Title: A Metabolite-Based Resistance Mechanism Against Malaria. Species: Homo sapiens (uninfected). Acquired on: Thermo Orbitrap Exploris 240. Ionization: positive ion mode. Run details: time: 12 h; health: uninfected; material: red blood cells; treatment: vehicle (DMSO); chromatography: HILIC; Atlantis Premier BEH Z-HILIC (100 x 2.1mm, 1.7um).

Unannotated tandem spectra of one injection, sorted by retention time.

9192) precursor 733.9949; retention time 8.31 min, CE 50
236.284 100; 175.244 95; 243.790 87; 94.764 85; 156.519 83

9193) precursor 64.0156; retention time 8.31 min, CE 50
45.053 100; 46.607 94; 44.069 93; 42.143 88; 48.635 87; 52.483 87; 49.336 84; 43.751 84; 48.117 83; 45.271 83; 43.775 81; 57.162 81; 41.218 79; 52.385 78

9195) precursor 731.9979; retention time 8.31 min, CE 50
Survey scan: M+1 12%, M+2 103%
565.742 100; 575.260 94; 319.354 82; 346.726 79

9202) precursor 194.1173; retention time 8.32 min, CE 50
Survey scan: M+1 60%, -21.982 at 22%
135.044 100; 194.118 50; 107.049 22; 58.065 21

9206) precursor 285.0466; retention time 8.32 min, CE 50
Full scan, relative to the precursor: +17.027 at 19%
75.831 100; 101.731 98; 185.205 94; 192.649 91; 66.353 89

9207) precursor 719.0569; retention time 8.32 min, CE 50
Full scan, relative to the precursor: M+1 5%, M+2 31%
238.517 100; 158.772 93; 318.819 82; 218.009 81; 111.878 74

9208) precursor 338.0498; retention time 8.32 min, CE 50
80.238 100; 94.759 91; 72.363 90; 94.707 90; 175.722 89; 79.606 87; 238.303 83

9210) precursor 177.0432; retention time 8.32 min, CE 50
118.058 100; 89.023 67; 60.081 62; 61.084 59; 117.054 53; 61.070 43

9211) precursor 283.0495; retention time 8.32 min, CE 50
158.588 100; 67.086 94; 182.698 90; 56.409 86; 138.974 84

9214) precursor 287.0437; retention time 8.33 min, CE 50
86.685 100; 65.782 98; 81.739 97; 50.651 97; 53.613 92; 94.375 91; 211.173 90

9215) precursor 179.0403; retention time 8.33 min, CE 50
172.408 100; 174.154 98; 134.149 94; 126.950 86; 42.817 78

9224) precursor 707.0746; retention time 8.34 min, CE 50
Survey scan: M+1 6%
83.141 100; 245.937 87; 102.328 86; 134.482 85

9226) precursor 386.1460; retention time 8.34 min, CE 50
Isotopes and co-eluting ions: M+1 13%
259.897 100; 81.033 97; 58.995 87; 100.102 87

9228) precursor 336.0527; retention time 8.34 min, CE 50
197.485 100; 64.865 98; 332.099 95; 88.546 87

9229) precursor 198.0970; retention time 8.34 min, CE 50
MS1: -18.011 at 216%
139.723 100; 52.237 99; 56.340 99; 60.686 93

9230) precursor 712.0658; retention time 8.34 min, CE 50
295.566 100; 227.647 88

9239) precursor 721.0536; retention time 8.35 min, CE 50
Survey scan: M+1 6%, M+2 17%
493.510 100; 499.293 91; 297.148 91; 496.723 81; 436.901 78; 122.052 76

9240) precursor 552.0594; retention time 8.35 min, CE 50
59.431 100; 143.523 88; 203.829 83; 123.413 83; 455.354 81

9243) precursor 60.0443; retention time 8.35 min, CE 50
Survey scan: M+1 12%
60.044 100; 43.018 33; 42.034 2; 55.257 1; 50.198 1

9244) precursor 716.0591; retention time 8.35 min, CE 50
461.050 100; 102.771 91; 464.978 90; 98.978 83; 76.483 77

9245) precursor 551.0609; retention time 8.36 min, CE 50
272.948 100; 126.855 98; 192.802 82

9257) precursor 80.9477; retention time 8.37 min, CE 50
80.948 100; 41.887 13; 70.933 12

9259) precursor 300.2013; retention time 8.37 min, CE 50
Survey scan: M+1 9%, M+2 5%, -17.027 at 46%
59.887 100; 51.620 97; 95.985 96; 78.714 93; 59.858 92; 101.934 91

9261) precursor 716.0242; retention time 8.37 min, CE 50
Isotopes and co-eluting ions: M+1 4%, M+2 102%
366.830 100; 81.771 85; 240.660 85; 78.173 82

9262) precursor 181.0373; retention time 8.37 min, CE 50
125.464 100; 65.465 94; 82.574 91; 42.341 87; 54.973 84; 42.338 81; 117.297 80; 170.927 73

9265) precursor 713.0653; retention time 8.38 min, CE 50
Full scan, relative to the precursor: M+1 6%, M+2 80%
293.911 100; 200.483 93; 76.839 92

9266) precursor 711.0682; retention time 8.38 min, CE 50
663.291 100; 228.433 99; 88.432 79; 396.027 69; 597.871 64; 117.314 62

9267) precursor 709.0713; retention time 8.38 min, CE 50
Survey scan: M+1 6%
122.600 100; 305.056 91; 77.441 90; 119.064 87; 148.307 82

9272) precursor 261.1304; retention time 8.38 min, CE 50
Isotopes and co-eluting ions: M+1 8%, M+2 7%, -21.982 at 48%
261.129 100; 144.724 20; 107.537 18; 149.175 18; 65.350 17; 111.922 16; 228.427 16; 71.528 15

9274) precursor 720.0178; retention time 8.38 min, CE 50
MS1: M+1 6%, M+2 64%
483.311 100; 77.877 100; 78.150 97; 156.263 93
